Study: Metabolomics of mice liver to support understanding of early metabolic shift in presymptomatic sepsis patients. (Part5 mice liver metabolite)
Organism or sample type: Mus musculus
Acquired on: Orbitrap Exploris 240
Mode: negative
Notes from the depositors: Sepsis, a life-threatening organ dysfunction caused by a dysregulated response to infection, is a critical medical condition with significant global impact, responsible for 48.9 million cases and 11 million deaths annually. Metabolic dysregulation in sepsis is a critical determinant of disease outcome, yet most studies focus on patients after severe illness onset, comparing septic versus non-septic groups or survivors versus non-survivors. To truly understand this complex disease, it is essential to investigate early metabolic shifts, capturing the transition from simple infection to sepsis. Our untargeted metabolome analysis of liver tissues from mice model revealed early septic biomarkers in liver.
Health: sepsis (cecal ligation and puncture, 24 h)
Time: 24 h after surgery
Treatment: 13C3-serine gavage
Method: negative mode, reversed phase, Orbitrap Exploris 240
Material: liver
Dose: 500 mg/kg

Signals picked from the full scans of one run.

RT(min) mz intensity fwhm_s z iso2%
5.42 265.851 6.5e4 8 - -
5.43 144.067 2.4e5 3 - -
5.43 389.984 2.3e5 3 1 60
5.43 400.013 1.7e5 3 - -
5.43 410.042 1.2e5 3 - -
5.43 146.073 9.3e4 3 - -
5.43 257.819 8.3e4 9 - -
5.43 288.989 7.9e4 3 - -
5.43 278.960 7.2e4 3 - -
5.43 213.915 5.6e4 8 - -
5.43 387.189 5.2e4 4 - -
5.43 221.093 5.1e4 3 - -
5.43 210.950 5.0e4 58 - -
5.44 233.097 1.4e5 3 - -
5.44 357.961 1.0e5 3 - -
5.44 255.822 9.1e4 9 - -
5.44 168.836 8.5e4 9 - -
5.44 167.928 8.2e4 9 - -
5.44 161.850 7.7e4 8 - -
5.44 321.985 7.1e4 3 - -
5.44 197.808 7.1e4 9 - -
5.44 172.830 6.9e4 10 - -
5.44 195.811 6.6e4 9 - -
5.44 359.958 5.7e4 3 - -
5.44 207.919 5.3e4 11 - -
5.45 219.845 2.3e5 9 - -
5.45 187.861 1.6e5 10 - -
5.45 441.053 1.5e5 3 - -
5.45 274.141 1.4e5 3 - -
5.45 185.845 1.2e5 9 - -
5.45 451.082 1.1e5 3 - -
5.45 443.050 1.0e5 3 - -
5.45 189.858 1.0e5 10 - -
5.45 134.988 9.4e4 53 - -
5.45 430.181 9.3e4 2 - -
5.45 461.110 7.5e4 2 - -
5.45 389.187 6.4e4 3 - -
5.45 187.873 5.5e4 9 - -
5.45 275.880 5.4e4 9 - -
5.45 489.221 5.4e4 3 - -
5.45 336.157 5.1e4 3 - -
5.46 279.099 3.0e5 3 1 -
5.46 136.910 2.7e5 9 - -
5.46 180.900 2.6e5 9 - -
5.46 170.871 2.4e5 9 - -
5.46 183.848 1.9e5 10 - -
5.46 172.868 1.6e5 10 - -
5.46 326.830 1.4e5 9 - -
5.46 256.955 1.2e5 53 - -
5.46 182.897 9.3e4 9 - -
5.46 197.890 8.1e4 9 - -
5.46 320.886 7.5e4 10 - -
5.46 240.855 7.2e4 9 - -
5.46 238.875 6.2e4 8 - -
5.46 148.879 5.4e4 8 - -
5.46 201.889 5.2e4 8 - -
5.46 248.904 5.1e4 8 - -
5.48 127.870 3.5e5 9 - -
5.48 221.947 2.9e5 27 - -
5.48 207.837 1.9e5 9 - -
5.48 211.918 1.6e5 9 - -
5.48 177.957 1.5e5 26 - -
5.48 231.871 9.1e4 9 - -
5.48 219.863 6.8e4 9 - -
5.48 209.834 6.8e4 8 - -
5.48 359.183 5.5e4 3 - -
5.48 223.902 5.5e4 11 - -
5.50 371.071 1.8e5 3 - -
5.50 386.118 1.4e5 3 - -
5.51 352.101 2.0e5 3 - -
5.51 286.177 1.7e5 3 - -
5.51 321.001 1.6e5 3 - -
5.51 360.177 1.5e5 3 - -
5.51 376.011 1.4e5 3 - -
5.51 430.210 1.3e5 3 - -
5.51 385.032 1.2e5 4 - -
5.51 335.043 8.2e4 3 - -
5.51 309.013 8.0e4 3 - -
5.51 330.022 7.2e4 3 - -
5.51 301.989 6.8e4 3 - -
5.51 330.167 5.3e4 3 - -
5.51 322.998 5.0e4 3 - -
5.52 475.983 3.8e5 3 1 -
5.52 85.030 3.8e5 3 - -
5.52 273.055 3.4e5 3 - -
5.52 307.016 3.4e5 4 - -
5.52 241.083 3.3e5 3 1 -
5.52 571.292 3.1e5 3 - -
5.52 400.179 3.0e5 3 - -
5.52 662.158 2.8e5 3 1 63
5.52 435.147 2.6e5 3 - -
5.52 461.221 2.4e5 3 - -
5.52 489.167 2.3e5 3 - -
5.52 442.173 2.2e5 3 - -
5.52 287.089 2.1e5 3 - -
5.52 512.156 2.0e5 3 - -
5.52 394.162 2.0e5 3 - -
5.52 363.050 1.8e5 4 1 -
5.52 359.055 1.7e5 3 - -
5.52 326.060 1.5e5 3 - -
5.52 513.163 1.5e5 3 - -
5.52 436.135 1.3e5 3 - -
5.52 296.987 1.3e5 4 - -
5.52 154.089 1.3e5 3 - -
5.52 255.045 1.3e5 3 - -
5.52 685.285 1.3e5 3 - -
5.52 263.026 1.2e5 3 - -
5.52 331.030 1.2e5 3 - -
5.52 386.040 1.2e5 4 1 -
5.52 447.177 1.1e5 3 - -
5.52 171.116 1.1e5 3 - -
5.52 463.983 1.0e5 3 - -
5.52 480.145 1.0e5 3 - -
5.52 457.146 9.4e4 3 - -
5.52 315.049 9.2e4 3 - -
5.52 288.091 8.7e4 3 - -
5.52 390.150 8.4e4 3 - -
5.52 298.984 7.5e4 3 - -
5.52 591.107 7.1e4 3 - -
5.52 325.014 7.0e4 3 - -
5.52 240.110 7.0e4 3 - -
5.52 305.989 6.9e4 3 - -
5.52 638.916 6.3e4 3 - -
5.52 262.018 6.2e4 3 - -
5.52 429.977 5.9e4 3 - -
5.52 316.057 5.8e4 3 - -
5.52 309.984 5.8e4 3 - -
5.52 334.960 5.7e4 4 - -
5.52 302.080 5.0e4 3 - -
5.53 357.226 2.9e5 3 - -
5.53 277.060 2.9e5 3 - -
5.53 310.118 1.3e5 3 - -
5.53 316.038 1.2e5 3 - -
5.53 536.225 1.2e5 3 - -
5.53 279.057 8.9e4 3 - -
5.53 386.005 8.6e4 2 - -
5.53 349.868 8.4e4 62 - -
5.53 431.037 5.9e4 3 - -
5.53 304.079 5.9e4 3 - -
5.53 357.214 5.6e4 4 - -
5.53 302.136 5.0e4 7 - -
5.54 102.949 3.2e5 116 - -
5.54 550.111 1.5e5 2 - -
5.54 274.141 1.3e5 4 - -
5.54 563.243 1.0e5 3 - -
5.54 388.173 8.9e4 3 - -
5.54 504.106 8.9e4 2 - -
5.55 601.197 4.0e5 3 1 -
5.55 320.173 3.4e5 3 - -
5.55 555.192 2.1e5 2 - -
5.55 665.830 1.2e5 3 2 -
5.55 434.122 8.7e4 3 - -
5.55 669.185 7.8e4 2 - -
5.55 427.097 7.1e4 3 - -
5.55 316.152 6.7e4 5 - -
5.57 467.933 3.7e5 4 1 -
5.57 583.118 3.3e5 2 1 -
5.57 147.045 3.2e5 3 - -
5.57 426.073 2.9e5 3 1 -
5.57 117.056 2.7e5 3 - -
5.57 661.135 2.7e5 3 - -
5.57 232.931 2.2e5 7 - -
5.57 421.043 1.9e5 3 - -
5.57 371.266 1.9e5 3 - -
5.57 312.951 1.6e5 4 - -
5.57 431.076 1.6e5 3 - -
5.57 377.989 1.4e5 4 - -
5.57 188.941 1.4e5 7 - -
5.57 420.034 1.3e5 3 - -
5.57 322.980 1.2e5 4 - -
5.57 118.993 1.1e5 146 - -
5.57 253.968 9.7e4 4 - -
5.57 229.937 9.6e4 6 - -
5.57 399.114 9.4e4 2 - -
5.57 213.124 9.2e4 23 - -
5.57 366.130 9.1e4 3 - -
5.57 294.030 8.2e4 3 - -
5.57 143.952 8.2e4 7 - -
5.57 308.007 8.1e4 3 - -
5.57 157.931 8.0e4 7 - -
5.57 297.939 7.8e4 4 - -
5.57 326.992 7.5e4 4 - -
5.57 185.947 7.4e4 7 - -
5.57 293.939 7.3e4 3 - -
5.57 316.963 7.3e4 4 - -
5.57 280.041 6.7e4 4 - -
5.57 256.973 6.7e4 3 - -
5.57 297.978 6.5e4 3 - -
5.57 282.007 6.0e4 3 - -
5.57 315.168 5.8e4 3 - -
5.57 464.045 5.6e4 3 - -
5.58 408.174 3.4e5 3 - -
5.58 496.055 2.6e5 4 - -
5.58 373.209 2.5e5 3 - -
5.58 497.063 2.5e5 3 - -
5.58 302.172 1.9e5 3 - -
5.58 318.010 1.7e5 4 - -
5.58 254.976 1.5e5 4 - -
5.58 472.078 1.2e5 3 - -
5.58 374.049 9.7e4 4 - -
